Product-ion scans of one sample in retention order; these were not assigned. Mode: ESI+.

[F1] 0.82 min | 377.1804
183.0454 100
203.0681 86
86.0559 80
208.1369 72
136.0298 55
335.1809 50
77.0383 44
277.0765 41
224.1529 40
240.1020 37

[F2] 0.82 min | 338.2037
338.2072 100
296.1936 20
229.1536 9
313.2193 8
311.9290 4
252.0370 4
296.1223 3
302.1723 3
153.1018 2
295.1648 2

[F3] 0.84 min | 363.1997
57.0715 100
363.2019 95
98.0702 90
210.0229 72
318.1707 57
82.0661 52
216.8886 51
181.0913 40
209.0875 39
160.0720 36

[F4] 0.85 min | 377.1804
377.1786 100
317.1898 5
359.1656 4
269.0120 1
183.9591 1
235.0647 1
332.1236 1
75.9028 1
307.1304 1
272.1229 1

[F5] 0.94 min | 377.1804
377.1805 100
317.1906 18
318.1929 6
359.1751 2
144.0989 1
362.1642 1
98.0939 1
248.1062 1
314.1377 1
361.0264 1

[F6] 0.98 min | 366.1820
220.1199 100
221.1207 22
136.0619 21
308.1932 16
202.1093 6
328.1113 3
227.1416 3
276.9575 2
282.1157 2
283.0899 2

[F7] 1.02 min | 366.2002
94.0321 100
348.1420 68
68.9684 63
99.0359 60
303.1262 52
294.1269 51
247.1082 45
304.1450 44
136.0272 42
129.0674 41

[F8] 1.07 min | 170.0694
86.0299 100
69.0283 27
68.0217 24
126.0086 18
71.0079 16
98.0157 10
151.0114 9
56.9929 7
70.0345 6
58.0373 5

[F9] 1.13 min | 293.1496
147.0822 100
148.0851 18
293.1484 11
114.0871 3
239.0764 3
211.1318 3
251.1613 3
112.0663 2
171.0999 2
155.0771 2

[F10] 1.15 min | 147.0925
132.0646 100
120.0783 93
77.0346 71
51.0207 58
108.0425 47
131.0597 46
81.0714 43
104.0480 41
130.0262 39
90.9906 37

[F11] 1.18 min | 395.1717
395.1707 100
336.1883 44
337.1934 7
143.0456 2
337.1523 2
263.1429 2
118.0890 1
338.1505 1
185.0754 1
291.1629 1

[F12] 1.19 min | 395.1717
336.1888 100
337.1854 17
337.2066 13
229.1139 12
209.1263 10
82.0282 9
91.0569 8
318.1743 8
181.0507 8
98.0603 6

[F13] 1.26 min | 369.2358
337.1721 100
338.1747 13
338.1906 12
118.0510 8
339.1811 8
250.0437 8
242.0638 6
264.8537 4
225.0861 3
225.9793 3

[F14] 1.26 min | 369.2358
337.1749 100
338.1794 27
149.0415 4
319.1669 3
323.1084 2
355.1372 2
113.0350 2
351.1037 2
323.1438 2

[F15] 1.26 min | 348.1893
136.0284 100
148.0276 30
69.0413 21
137.0291 5
70.9846 2
119.0027 2

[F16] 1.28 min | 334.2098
205.0486 100
154.8515 40

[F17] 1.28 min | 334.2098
93.0407 100
289.0486 76
193.0789 69
57.0440 67
275.1257 65
59.0193 65
307.1665 62
192.0287 48
316.1712 29
224.1116 24

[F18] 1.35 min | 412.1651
266.0709 100
267.0727 16
182.0147 5
268.0671 5
231.0289 2

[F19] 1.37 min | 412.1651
412.1642 100
266.1060 86
267.1094 14
182.0432 6
268.1122 6
394.1087 3
183.0565 2

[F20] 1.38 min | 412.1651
266.1065 100
182.0498 15
412.1611 10
267.1084 9
353.0783 3
248.0957 3
184.0346 3
268.1040 3

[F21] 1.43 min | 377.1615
377.1617 100
318.1777 99
319.1739 7
319.1908 6
334.1122 3
363.1370 3
320.1809 2
350.1319 2
319.9168 2

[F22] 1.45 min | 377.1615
377.1609 100
318.1825 4
363.1414 3
241.1536 3
332.0551 2
255.1629 2
374.1328 1
353.2363 1
217.1517 1

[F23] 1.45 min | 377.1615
318.1758 100
377.1598 98
319.1804 22
82.9425 20
317.1648 14
361.2312 14
183.0891 13
292.1967 11
113.0687 11
127.0914 11

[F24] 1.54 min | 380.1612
380.1601 100
321.1771 16
301.1463 3
322.1889 3
323.1751 3
164.0638 2
362.1390 2
232.1055 2
251.1785 1
337.1781 1

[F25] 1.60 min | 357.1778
357.1783 100
297.1562 35
114.0884 14
141.1008 8
298.1594 8
217.1571 5
276.1837 5
233.1591 5
218.0833 5
293.7939 3

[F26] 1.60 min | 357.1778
72.0784 100
117.0697 65
93.0731 55
196.0819 27
82.0325 24
312.1358 23
144.0842 23
107.0828 17
312.1685 16
162.0854 10

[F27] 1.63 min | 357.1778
357.1739 100
211.0834 14
82.0632 9
239.1412 7
170.0704 7
341.2783 6
239.1686 6
131.0457 6
229.0563 6
340.2702 6

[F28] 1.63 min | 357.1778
297.1501 100
243.1046 91
311.1822 82
124.0422 78
160.0570 77
324.1233 61
177.0581 58
188.0517 57
270.1759 55
85.0721 54

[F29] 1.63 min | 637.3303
571.2092 100
628.3323 68
387.1711 63
496.2373 57
594.3425 52
560.2873 51
432.1580 50
400.1982 46
388.1782 45
631.3389 44

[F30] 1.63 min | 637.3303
577.3214 100
571.2078 55
105.0650 47
620.3635 43
204.0993 43
289.1272 43
375.1557 35
69.0649 34
78.0291 34
401.1189 32

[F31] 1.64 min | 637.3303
375.1581 100
86.0952 69
560.2955 58
357.1945 52
95.0560 50
288.1286 48
393.1530 41
289.1352 34
334.1623 33
349.1795 33

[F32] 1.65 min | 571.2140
409.1511 100
410.1635 35
451.1432 33
82.0529 14
206.1097 13
525.2197 13
159.1007 13
201.0196 13
342.1185 12
513.2842 9

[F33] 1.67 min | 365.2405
98.0987 100
109.0974 59
116.1084 48
312.0775 48
57.0736 47
81.0714 44
55.0161 43
99.0785 42
134.0569 37
127.1122 34

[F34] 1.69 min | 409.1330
409.1320 100
350.1496 81
351.1568 14
291.1674 10
266.1381 7
239.1448 6
352.1575 6
294.1130 6
133.0856 6
375.2138 4

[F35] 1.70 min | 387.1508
369.1407 100
322.2162 39
297.2119 25
335.1889 16
278.2130 16
81.0690 15
370.1512 15
195.0910 15
239.1977 15
105.0657 14

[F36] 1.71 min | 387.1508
369.1490 100
310.1530 84
101.0379 80
151.0984 71
344.0905 63
126.0888 62
121.0595 57
166.1175 57
105.0676 53
322.1899 52

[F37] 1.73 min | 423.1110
423.1147 100
364.1263 56
365.1277 28
207.0569 23
174.0871 20
206.0913 17
138.0578 16
182.0211 16
165.0977 15
314.1379 15

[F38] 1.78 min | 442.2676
442.2697 100
424.2517 30
337.2149 24
199.1185 18
319.1999 18
308.1136 14
124.0595 14
325.2169 13
272.1353 12
406.2322 12

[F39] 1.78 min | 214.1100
214.1112 100
199.0808 8
171.0695 7
131.0436 7
159.0885 5
67.0569 5
142.0770 5
137.0684 4
117.0684 3
131.0752 2

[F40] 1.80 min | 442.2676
337.2041 100
175.1441 69
412.3085 55
442.2719 51
164.1395 42
79.0505 39
110.9999 33
169.0928 33
118.0689 33
182.0896 31

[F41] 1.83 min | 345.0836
345.0828 100
195.1273 5
327.2214 4
328.1914 4
234.0831 3
287.1233 2
301.1356 2
302.1380 2
338.2195 1
286.1866 1

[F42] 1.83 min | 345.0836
345.0857 100
212.0624 11
201.0935 9
91.0538 8
147.0793 8
289.0434 5
105.0694 5
235.0681 5
259.1143 4
328.0756 4

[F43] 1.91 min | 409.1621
409.1623 100
131.0742 10
266.1011 8
59.0453 6
289.1055 6
70.0644 6
115.0370 6
393.2319 5
284.1947 5
395.2531 5

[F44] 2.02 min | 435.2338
328.1448 100
406.0854 71
327.1712 57
419.2648 56
355.0970 36
417.1289 27
420.1466 26
289.1987 25
373.2648 22

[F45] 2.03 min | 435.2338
123.1041 100
106.0558 98
119.0725 78
120.0740 69
98.0901 55
181.0085 47
161.0625 45
85.0652 45
136.0668 42
241.0999 41

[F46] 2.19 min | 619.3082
619.3104 100
433.1177 65
581.0682 41
493.1134 25
602.0272 23
612.8159 18
251.3015 17
357.1421 15
604.2945 13
601.3655 12

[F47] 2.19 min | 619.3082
619.3033 100
60.0584 45
583.4017 41
297.2185 37
287.1001 28
265.0942 27
106.0680 26
603.2921 24
309.1137 23
505.2452 22

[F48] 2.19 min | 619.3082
314.1182 100
394.0819 91
174.1016 82
563.3549 78
619.3066 76
180.1759 76
561.3858 74
146.0560 63
266.2941 61
150.0534 52

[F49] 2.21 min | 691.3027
691.3041 100
551.4995 35
552.4988 19
357.1434 7
140.0630 3
358.1476 2
651.3480 2
321.3860 1
553.5054 1
552.6774 1

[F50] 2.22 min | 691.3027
551.5027 100
691.3036 67
552.5036 32
357.1452 26
553.5015 6
358.1451 4
57.0684 4
469.3192 3
359.2103 2
83.0836 2

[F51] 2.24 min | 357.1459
357.1431 100
314.2771 5
272.0388 5
136.0694 4
342.1993 4
283.0885 4
237.2008 4
340.2507 3
136.1086 2
322.1186 2

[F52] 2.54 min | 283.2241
95.1056 100
71.1036 100
57.0852 97
125.1212 46
138.1564 43
193.2116 36
97.1191 36
81.0854 26

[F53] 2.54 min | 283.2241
57.0856 100
71.1016 96
85.1197 53
81.0884 41
57.0499 34
95.1056 30
69.0894 26
177.1817 20
255.1514 20
97.1204 17

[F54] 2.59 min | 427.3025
427.3020 100
125.0913 1
158.9576 1

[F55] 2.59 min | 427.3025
427.3004 100
291.1250 2
138.0511 2
125.0929 1
158.9610 1
194.1272 1
185.1007 1
424.9289 1
165.0862 1
73.0245 1

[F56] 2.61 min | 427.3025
427.3047 100

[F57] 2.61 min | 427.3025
73.0287 100
185.1277 71
115.0239 51
83.0893 48
279.2106 40
427.2966 36
172.1134 25
83.0507 19

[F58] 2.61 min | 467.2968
467.2961 100
451.3556 12
451.3791 8
89.0588 7
452.3624 6
325.1988 5
307.1786 4
177.1174 3
146.0771 3
421.3209 3

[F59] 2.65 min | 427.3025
427.3017 100
271.1516 4
158.9600 4
57.0441 4
411.3047 3
343.2176 1
368.2172 1

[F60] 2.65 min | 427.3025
427.2995 100
71.0857 11
73.0469 6
95.0874 4
158.9623 3
367.2021 2
331.8827 2
168.0070 1
93.0310 1
99.1208 1

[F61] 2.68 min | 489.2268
489.2213 100
105.0705 94
106.0727 54
69.0324 45
111.0390 31
111.1151 29
229.0836 27
293.0973 26
81.0388 18
275.0881 18

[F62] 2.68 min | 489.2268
105.0682 100
178.1629 11
106.0725 11
75.0402 10
119.0447 10
97.0262 9
57.0306 5
133.0816 3
218.9129 3
84.0768 2

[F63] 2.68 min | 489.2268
105.0694 100
77.0402 11
119.0448 10
83.0826 7
61.0066 7
67.0512 6
106.0698 6
120.0463 6
82.0333 5
57.0331 5

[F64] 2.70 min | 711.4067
711.4074 100
611.3292 3
655.3558 2
696.5047 2
298.2099 2
371.2227 2
155.0329 1
693.5063 1
338.2137 1
312.1278 1

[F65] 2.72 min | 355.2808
73.0474 100
96.0434 98
250.9677 56
74.0467 21
155.0506 19
253.9551 11
67.0506 10
69.0689 9
64.0069 7
244.1329 5

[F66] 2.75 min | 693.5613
693.5632 100
552.5067 6
553.4991 2
436.1944 1
553.0019 1
97.1040 1
638.3611 1

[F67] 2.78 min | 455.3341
59.0509 100
86.0627 68
69.0701 65
97.0626 62
262.1349 58
113.0668 50
203.1433 38
364.2128 27
342.3083 13

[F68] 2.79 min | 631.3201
631.3206 100
623.4329 10
242.2854 9
375.1930 9
613.4589 7
629.6555 4
89.0617 3
337.2282 2

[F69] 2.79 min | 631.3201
631.3214 100
109.0257 26
242.2879 23
85.0659 21
97.0665 15
177.1020 13
295.1950 12
352.1275 10
516.8042 9
357.0956 8

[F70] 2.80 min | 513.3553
513.3555 100
119.0263 1
395.3321 1
385.1676 1
308.9886 1

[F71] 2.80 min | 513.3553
513.3554 100
80.9473 3
442.2978 2
255.1908 2
357.2191 1
267.1528 1
511.2693 1
249.1606 1
171.0681 1
496.4402 1

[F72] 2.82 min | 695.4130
695.4129 100
138.9459 3
691.0641 2

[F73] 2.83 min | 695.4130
695.4125 100
351.2014 8
317.1629 6
213.1680 3
265.2358 3
633.8326 2
453.3561 2
525.0587 2
176.1024 2
640.5560 1

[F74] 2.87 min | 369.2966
369.2947 100
289.1249 3

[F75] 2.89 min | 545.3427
545.3406 100
542.7664 2
309.9846 2

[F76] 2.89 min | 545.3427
545.3391 100
80.0515 54
528.4749 45
530.3546 39
85.1004 26
517.2231 26
195.0885 24
164.0729 15

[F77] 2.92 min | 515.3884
515.3841 100
59.0502 13
499.3756 12
497.4019 9
471.3551 9
498.3556 7
475.3195 4
438.3668 3
316.1321 2
389.1270 1

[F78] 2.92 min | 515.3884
515.3829 100
129.0525 23
281.0465 23
474.3129 20
371.2827 17
419.2596 15
375.2163 14
325.1599 14
391.3437 12
306.2756 12

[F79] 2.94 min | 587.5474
587.5499 100
587.4565 1
587.3766 1

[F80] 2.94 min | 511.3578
511.3591 100
366.2756 2
447.2378 1
483.9659 1
206.0906 1

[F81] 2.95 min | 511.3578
511.3569 100
202.0816 21
125.0954 14
208.8763 11
397.2593 11
381.2894 11
303.1864 8
445.3086 7

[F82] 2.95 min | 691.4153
691.4175 100
551.5067 14
552.4896 3
552.5231 3
338.9055 2
491.7483 1
552.8166 1

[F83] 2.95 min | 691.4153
691.4171 100
551.4971 62
552.5062 16
553.5015 9
645.3620 4
551.5824 4
319.0535 4
331.2927 2
586.1746 2
470.4554 2

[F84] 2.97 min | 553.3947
553.3951 100
323.1811 2
519.4186 2
511.3033 1
179.0988 1
441.3517 1
551.5418 1
536.4005 1
515.3463 1
241.7773 1

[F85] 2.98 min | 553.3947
553.3965 100
87.0411 12
205.1066 11
539.4069 8
327.2017 7
355.1932 6
71.0830 5
431.3620 5
89.0573 5
476.3647 4

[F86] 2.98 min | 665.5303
665.5270 100
659.4491 7
115.0736 3
157.1017 3
490.6941 3
270.7056 3
175.1310 3
262.1922 3
117.0887 3
437.3317 2

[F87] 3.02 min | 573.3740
573.3747 100
320.1985 13
233.0745 12
291.1548 10
215.0635 10
289.1000 7
80.9453 6
410.2961 5
251.1311 5
295.1977 5

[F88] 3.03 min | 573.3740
573.3748 100
265.2517 3
565.6145 1

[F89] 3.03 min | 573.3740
573.3745 100
210.1235 5
319.1951 4
320.2168 4
151.9633 2
478.0382 2
569.2126 1
471.3329 1
509.6541 1
120.9659 1

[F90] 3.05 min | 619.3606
619.3592 100
602.4261 2
430.2754 2
602.4770 2

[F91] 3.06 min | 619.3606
619.3535 100
114.9575 16
319.2268 9
574.4384 9
391.1496 8
461.2851 8
220.1210 7
381.3438 7
103.0351 7
249.1172 6

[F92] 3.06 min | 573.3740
573.3763 100
507.3623 4
319.2144 2
303.2565 2

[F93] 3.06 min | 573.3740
573.3726 100
319.2010 7
510.3445 6
120.9164 4
333.1889 3
320.2427 3
570.3351 2
320.2779 2
315.2802 2
415.0281 1

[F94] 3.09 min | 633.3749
633.3738 100
407.1925 2
227.1415 2
479.9500 1
281.0773 1
147.1139 1
533.6952 1
630.6561 1

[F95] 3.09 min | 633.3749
633.3762 100
283.1709 3
513.3307 2
433.0061 2
470.1910 1
96.0388 1
465.0065 1
69.0346 1
292.2586 1
242.2853 1

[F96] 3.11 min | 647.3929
647.3933 100
391.1468 2
528.3353 1
105.0683 1
392.1495 1
527.3383 1
83.0503 1
57.0330 1
56.0463 1
375.1490 1

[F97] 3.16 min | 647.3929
647.3885 100
528.3199 6
391.2027 5
83.0608 5
193.1239 4
537.3740 4
337.2345 3
249.1109 3
334.1606 3
517.3780 2

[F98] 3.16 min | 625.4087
625.4012 100
105.0680 87
215.0986 15
591.4479 13
121.0600 13
239.2323 12
369.1879 11
519.3179 10
145.1793 10
491.9483 9

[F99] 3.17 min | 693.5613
693.5612 100
436.2298 3
359.3072 2
59.0601 2
437.3105 2
515.3744 2
554.4828 2
265.1773 1
653.4535 1
633.1737 1

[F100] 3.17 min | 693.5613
693.5599 100
437.2362 9
436.2420 8
57.0680 8
437.2608 5
59.0619 5
58.0645 4
119.0837 4
81.0318 3
251.1372 3

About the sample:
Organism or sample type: Antarctic bacteria
MS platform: Agilent QTOF
Preparation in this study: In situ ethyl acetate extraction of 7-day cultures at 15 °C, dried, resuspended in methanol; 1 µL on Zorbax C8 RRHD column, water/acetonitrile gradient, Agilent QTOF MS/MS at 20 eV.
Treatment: sodium nitroprusside (SNP)
Medium: M1
Study: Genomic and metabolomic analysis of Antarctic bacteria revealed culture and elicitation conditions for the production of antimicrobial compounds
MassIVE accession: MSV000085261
